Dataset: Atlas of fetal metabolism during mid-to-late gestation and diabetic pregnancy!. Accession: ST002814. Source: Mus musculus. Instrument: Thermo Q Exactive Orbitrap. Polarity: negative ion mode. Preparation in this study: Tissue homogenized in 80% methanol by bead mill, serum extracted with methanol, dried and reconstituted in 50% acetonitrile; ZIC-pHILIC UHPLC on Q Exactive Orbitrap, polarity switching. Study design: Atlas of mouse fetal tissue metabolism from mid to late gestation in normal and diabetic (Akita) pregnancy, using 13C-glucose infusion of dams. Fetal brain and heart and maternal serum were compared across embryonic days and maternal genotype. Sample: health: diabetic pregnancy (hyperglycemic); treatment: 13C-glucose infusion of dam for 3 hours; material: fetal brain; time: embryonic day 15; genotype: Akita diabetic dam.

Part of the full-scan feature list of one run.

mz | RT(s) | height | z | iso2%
226.180 | 1382 | 3.7e4 | - | -
247.181 | 1382 | 2.9e4 | - | -
160.075 | 1382 | 2.3e4 | - | -
105.935 | 1382 | 2.3e4 | - | -
133.064 | 1382 | 2.1e4 | - | -
248.165 | 1382 | 1.9e4 | - | -
191.019 | 1385 | 9.6e4 | - | -
114.935 | 1385 | 4.9e4 | - | -
248.973 | 1385 | 4.5e4 | - | -
358.880 | 1385 | 3.1e4 | - | -
192.022 | 1385 | 2.8e4 | - | -
160.910 | 1385 | 2.6e4 | - | -
158.910 | 1385 | 2.5e4 | - | -
123.901 | 1385 | 2.2e4 | - | -
193.025 | 1385 | 2.2e4 | - | -
167.118 | 1385 | 1.8e4 | - | -
233.190 | 1385 | 1.6e4 | - | -
411.089 | 1388 | 7.3e4 | 1 | -
343.063 | 1388 | 4.5e4 | - | -
163.111 | 1388 | 2.3e4 | - | -
116.933 | 1388 | 2.2e4 | - | -
94.976 | 1388 | 1.8e4 | - | -
186.517 | 1388 | 1.7e4 | - | -
182.938 | 1392 | 6.9e4 | - | -
185.028 | 1392 | 3.0e4 | - | -
306.076 | 1392 | 1.9e4 | - | -
166.111 | 1392 | 1.5e4 | - | -
182.956 | 1395 | 9.0e4 | - | -
120.044 | 1395 | 2.9e4 | - | -
167.052 | 1395 | 1.6e4 | - | -
414.874 | 1399 | 1.4e4 | - | -
336.898 | 1402 | 8.3e4 | - | -
182.983 | 1402 | 1.6e4 | - | -
182.991 | 1406 | 8.7e4 | - | -
184.968 | 1406 | 2.0e4 | - | -
95.004 | 1410 | 3.8e4 | - | -
184.951 | 1410 | 2.9e4 | - | -
94.976 | 1410 | 1.9e4 | - | -
182.988 | 1413 | 9.3e4 | - | -
94.989 | 1413 | 3.1e4 | - | -
335.901 | 1413 | 2.4e4 | - | -
200.911 | 1413 | 1.5e4 | - | -
184.895 | 1417 | 4.3e4 | - | -
94.955 | 1417 | 3.8e4 | - | -
337.897 | 1417 | 2.0e4 | - | -
109.941 | 1417 | 1.5e4 | - | -
182.935 | 1420 | 1.0e5 | - | -
184.937 | 1420 | 6.3e4 | - | -
396.025 | 1420 | 4.2e4 | - | -
94.969 | 1420 | 3.1e4 | - | -
186.932 | 1420 | 2.2e4 | - | -
184.986 | 1424 | 3.5e4 | - | -
166.076 | 1424 | 2.2e4 | - | -
398.020 | 1424 | 2.2e4 | - | -
136.941 | 1424 | 1.6e4 | - | -
440.871 | 1431 | 2.5e4 | - | -
167.052 | 1431 | 1.6e4 | - | -
124.006 | 1435 | 2.6e4 | - | -
96.983 | 1435 | 2.5e4 | - | -
277.931 | 1438 | 2.4e4 | - | -
379.908 | 1442 | 2.1e4 | - | -
182.982 | 1442 | 1.8e4 | - | -
182.937 | 1446 | 1.1e5 | - | -
182.987 | 1446 | 9.3e4 | - | -
166.030 | 1446 | 2.1e4 | - | -
167.052 | 1446 | 1.8e4 | - | -
94.992 | 1449 | 8.5e4 | - | -
184.952 | 1449 | 2.9e4 | - | -
166.046 | 1449 | 1.6e4 | - | -
166.065 | 1456 | 1.7e4 | - | -
94.982 | 1460 | 1.9e4 | - | -
182.991 | 1464 | 9.6e4 | - | -
184.989 | 1464 | 3.5e4 | - | -
166.077 | 1464 | 2.2e4 | - | -
167.052 | 1464 | 1.8e4 | - | -
182.942 | 1464 | 1.6e4 | - | -
242.960 | 1467 | 4.2e4 | - | -
183.001 | 1467 | 2.2e4 | - | -
380.905 | 1471 | 4.1e4 | - | -
260.917 | 1471 | 1.7e4 | - | -
184.986 | 1474 | 3.3e4 | - | -
184.931 | 1474 | 3.0e4 | - | -
94.968 | 1474 | 2.3e4 | - | -
94.983 | 1474 | 1.6e4 | - | -
109.003 | 1478 | 1.7e4 | - | -
182.980 | 1485 | 3.0e4 | - | -
137.026 | 1485 | 2.8e4 | - | -
94.992 | 1489 | 4.2e4 | - | -
166.060 | 1489 | 1.6e4 | - | -
301.931 | 1489 | 1.6e4 | - | -
183.031 | 1496 | 7.2e4 | - | -
184.952 | 1496 | 3.0e4 | - | -
185.029 | 1496 | 2.2e4 | - | -
166.112 | 1496 | 1.7e4 | - | -
302.927 | 1500 | 2.9e4 | - | -
166.046 | 1507 | 1.6e4 | - | -
182.896 | 1514 | 1.3e5 | - | -
167.052 | 1514 | 1.7e4 | - | -
94.992 | 1518 | 3.9e4 | - | -
166.060 | 1518 | 1.7e4 | - | -
